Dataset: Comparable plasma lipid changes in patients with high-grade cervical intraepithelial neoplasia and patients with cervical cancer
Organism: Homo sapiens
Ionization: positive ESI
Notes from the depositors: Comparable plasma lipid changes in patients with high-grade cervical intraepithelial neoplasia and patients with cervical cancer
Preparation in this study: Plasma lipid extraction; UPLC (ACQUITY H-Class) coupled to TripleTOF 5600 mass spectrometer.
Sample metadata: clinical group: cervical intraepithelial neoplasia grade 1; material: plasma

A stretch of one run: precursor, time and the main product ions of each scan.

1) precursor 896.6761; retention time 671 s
838.596 55 | 838.609 49 | 838.625 49 | 838.654 24 | 896.666 71 |
896.678 100

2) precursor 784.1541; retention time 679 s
120.995 32 | 184.073 100

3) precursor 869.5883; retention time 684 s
786.586 31 | 786.598 49 | 786.609 58 | 786.617 36 | 811.591 31 |
811.599 40 | 811.611 31 | 869.579 68 | 869.595 100

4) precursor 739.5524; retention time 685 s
341.083 3 | 361.259 3 | 361.286 3 | 362.264 3 | 362.289 7 |
377.050 3 | 377.107 3 | 378.101 3 | 378.282 3 | 379.250 3 |
737.691 3 | 739.542 100 | 739.557 53

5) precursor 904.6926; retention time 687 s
178.124 6 | 788.596 11 | 789.596 18 | 844.538 11 | 904.682 89 |
904.691 100

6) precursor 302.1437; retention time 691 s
59.064 4 | 69.036 4 | 89.058 4 | 179.116 4 | 182.116 4 |
183.137 4 | 195.913 4 | 200.054 4 | 200.972 4 | 210.162 4 |
222.963 4 | 285.234 8 | 302.140 100 | 302.145 83

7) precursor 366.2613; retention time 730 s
59.068 5 | 88.108 32 | 88.112 100 | 88.116 45 | 191.134 3 |
214.955 3 | 219.074 3 | 236.912 3 | 236.949 3 | 262.030 3 |
262.128 3 | 279.084 5 | 366.261 41 | 366.266 46

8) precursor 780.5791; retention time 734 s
361.270 5 | 639.567 9 | 780.571 81 | 780.579 100 | 780.590 62

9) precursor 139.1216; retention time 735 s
67.056 5 | 70.068 5 | 79.059 5 | 80.942 5 | 97.075 17 |
97.985 5 | 97.997 5 | 98.980 5 | 103.951 5 | 109.073 5 |
110.083 5 | 111.055 5 | 116.004 5 | 139.123 100

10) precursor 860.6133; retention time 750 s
175.093 6 | 802.592 11 | 839.614 11 | 860.607 100 | 860.615 90 |
860.623 71

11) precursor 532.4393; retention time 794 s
329.203 14 | 329.219 23 | 515.381 27 | 515.387 28 | 515.400 100 |
515.410 94 | 515.419 65 | 515.426 83 | 515.442 17 | 532.436 67 |
532.443 64

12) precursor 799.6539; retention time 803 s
184.071 4 | 797.586 8 | 799.650 100

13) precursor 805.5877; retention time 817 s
799.647 8 | 805.587 100 | 805.599 76

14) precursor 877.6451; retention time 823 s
877.534 13 | 877.585 13 | 877.610 47 | 877.618 25 | 877.631 50 |
877.639 50 | 877.652 100 | 877.660 61 | 877.668 80 | 877.677 50 |
877.694 36 | 877.702 28 | 877.727 11 | 877.735 8

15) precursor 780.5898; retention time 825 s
59.061 6 | 639.566 12 | 780.589 100 | 780.601 82

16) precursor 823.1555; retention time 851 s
809.630 17 | 809.650 35 | 809.658 22 | 809.666 22 | 810.639 35 |
810.647 43 | 810.675 22 | 823.146 83 | 823.166 100

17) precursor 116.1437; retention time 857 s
74.098 12 | 116.144 100

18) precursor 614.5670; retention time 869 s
313.274 18 | 341.295 18 | 579.514 32 | 579.524 53 | 579.531 49 |
614.562 36 | 614.569 100 | 614.576 54

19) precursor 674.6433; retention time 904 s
59.066 4 | 674.634 100 | 674.645 67 | 674.652 56

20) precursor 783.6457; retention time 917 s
59.060 5 | 783.638 90 | 783.646 100

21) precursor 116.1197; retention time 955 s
72.086 4 | 74.098 100

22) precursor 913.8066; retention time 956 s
913.666 12 | 913.696 16 | 913.735 12 | 913.752 31 | 913.760 31 |
913.773 100 | 913.786 81 | 913.807 89 | 913.820 84 | 913.850 16 |
913.867 16 | 914.042 6

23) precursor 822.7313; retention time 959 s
549.483 16 | 822.732 77 | 822.740 100

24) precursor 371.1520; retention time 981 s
59.063 24 | 59.071 24 | 288.939 24 | 355.072 49 | 371.150 100

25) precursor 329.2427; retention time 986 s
98.987 80 | 174.989 100 | 174.992 100 | 176.981 61 | 176.996 39 |
250.995 61 | 252.993 100 | 252.998 80

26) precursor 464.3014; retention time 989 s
74.100 22 | 431.081 31 | 447.103 35 | 447.112 48 | 447.118 100 |
447.127 66 | 464.301 79

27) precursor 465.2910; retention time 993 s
181.019 10 | 186.992 15 | 301.133 20 | 405.223 20 | 448.120 20 |
465.285 100 | 465.291 55 | 465.297 59

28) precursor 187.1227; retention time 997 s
88.021 23 | 104.992 23 | 105.028 23 | 127.954 31 | 127.960 23 |
145.091 15 | 169.958 38 | 169.964 84 | 169.968 100 | 187.122 62

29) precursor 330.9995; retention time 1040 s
59.061 16 | 98.988 16 | 113.056 16 | 174.987 16 | 176.985 59 |
176.992 43 | 252.993 25 | 254.993 33 | 271.268 25 | 273.016 16 |
313.139 16 | 330.996 92 | 331.001 100

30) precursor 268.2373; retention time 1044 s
84.079 19 | 152.106 19 | 167.155 28 | 195.100 51 | 209.159 19 |
251.180 28 | 268.237 100
